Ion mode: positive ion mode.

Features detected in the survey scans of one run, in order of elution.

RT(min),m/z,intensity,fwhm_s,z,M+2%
3.37,650.318,3.6e3,2,-,-
3.37,940.178,7.2e3,5,-,-
3.37,639.021,5.8e3,2,3,-
3.37,650.570,5.0e3,3,-,-
3.37,257.135,4.1e3,3,-,-
3.37,688.097,3.8e3,2,-,-
3.38,887.723,3.9e3,5,-,-
3.38,688.647,3.5e3,2,-,-
3.38,998.685,7.1e3,5,-,-
3.38,341.129,4.3e3,2,-,-
3.39,548.803,5.5e3,2,2,-
3.40,427.679,3.7e3,3,2,-
3.40,760.582,3.5e3,11,-,-
3.41,584.349,5.8e3,3,3,-
3.42,519.298,4.9e3,2,2,-
3.42,538.269,4.7e3,2,2,-
3.42,359.182,4.0e3,2,3,-
3.42,812.415,9.6e3,2,1,-
3.42,425.685,7.1e3,2,-,-
3.42,639.670,5.2e3,2,3,-
3.42,654.140,4.6e3,2,-,-
3.42,236.999,4.4e3,52,-,-
3.42,545.290,3.9e3,2,3,-
3.42,480.004,3.7e3,2,2,-
3.43,203.063,1.5e4,3,1,-
3.43,388.189,8.3e3,2,2,-
3.43,480.255,4.7e3,2,2,-
3.43,239.966,7.4e3,32,1,-
3.43,758.430,3.7e3,1,-,-
3.44,255.942,1.3e4,6,-,-
3.44,438.229,7.4e3,2,3,-
3.44,653.642,5.4e3,3,3,-
3.44,648.855,4.3e3,2,2,-
3.44,425.579,4.2e3,2,-,-
3.45,646.321,2.5e4,2,3,-
3.45,968.972,2.3e4,2,2,-
3.45,658.967,1.4e4,2,3,-
3.45,494.476,1.1e4,2,2,-
3.45,494.731,1.1e4,2,-,-
3.45,659.849,3.8e3,3,2,-
3.45,73.532,3.5e3,69,-,-
3.46,638.011,9.1e3,3,-,-
3.46,630.324,6.8e3,2,2,-
3.46,630.574,8.9e3,3,2,-
3.46,638.678,5.0e3,2,-,-
3.46,199.188,4.3e3,195,-,-
3.46,526.775,4.1e3,2,-,-
3.47,272.933,8.7e3,60,-,-
3.47,750.462,1.6e4,2,1,-
3.47,574.358,5.4e3,3,-,-
3.47,592.366,4.2e3,2,-,-
3.48,772.440,6.1e3,3,-,-
3.48,304.245,9.5e3,2,1,-
3.48,732.451,4.9e3,3,1,-
3.48,229.139,4.8e3,5,-,-
3.48,711.376,3.6e3,2,-,-
3.48,693.876,3.5e3,2,-,-
3.49,570.494,1.8e4,2,-,-
3.49,712.611,1.8e4,2,1,-
3.49,570.694,1.5e4,2,-,-
3.49,570.291,1.2e4,2,1,-
3.49,570.896,9.3e3,2,-,-
3.49,722.347,4.8e3,2,-,-
3.49,571.092,4.6e3,2,-,-
3.49,126.994,3.7e3,2,-,-
3.49,949.811,4.5e3,2,3,-
3.49,614.321,3.8e3,3,-,-
3.50,722.597,4.4e3,2,-,-
3.50,331.209,1.0e4,4,1,-
3.51,98.985,4.0e3,3,-,-
3.52,198.940,1.5e4,2,-,-
3.52,318.879,1.2e4,2,-,-
3.52,280.098,7.9e3,2,-,-
3.52,273.955,7.5e3,26,-,-
3.52,184.002,1.3e4,261,-,-
3.52,239.966,9.0e3,6,-,-
3.52,770.423,5.4e3,2,-,-
3.52,572.340,5.0e3,2,-,-
3.52,168.024,4.2e3,114,-,-
3.53,167.012,1.8e4,114,-,-
3.53,255.945,1.5e4,18,-,-
3.53,147.035,3.9e3,149,-,-
3.53,748.142,3.5e3,4,2,-
3.54,171.148,1.4e4,3,1,-
3.54,744.396,7.9e3,4,2,-
3.54,487.748,6.8e3,2,2,-
3.54,744.644,6.7e3,3,-,-
3.54,325.501,4.6e3,2,3,-
3.54,744.140,4.4e3,6,1,-
3.54,468.773,3.4e3,2,2,-
3.55,936.540,6.9e3,2,1,-
3.55,596.312,4.4e3,2,2,-
3.55,551.785,4.4e3,2,2,-
3.56,689.626,2.2e4,2,2,-
3.56,699.364,7.9e3,2,2,-
3.56,675.625,6.3e3,2,2,-
3.56,919.164,5.7e3,2,3,-
3.56,559.697,5.7e3,2,-,-
3.56,699.113,4.8e3,2,2,-
3.56,559.894,4.1e3,2,-,-
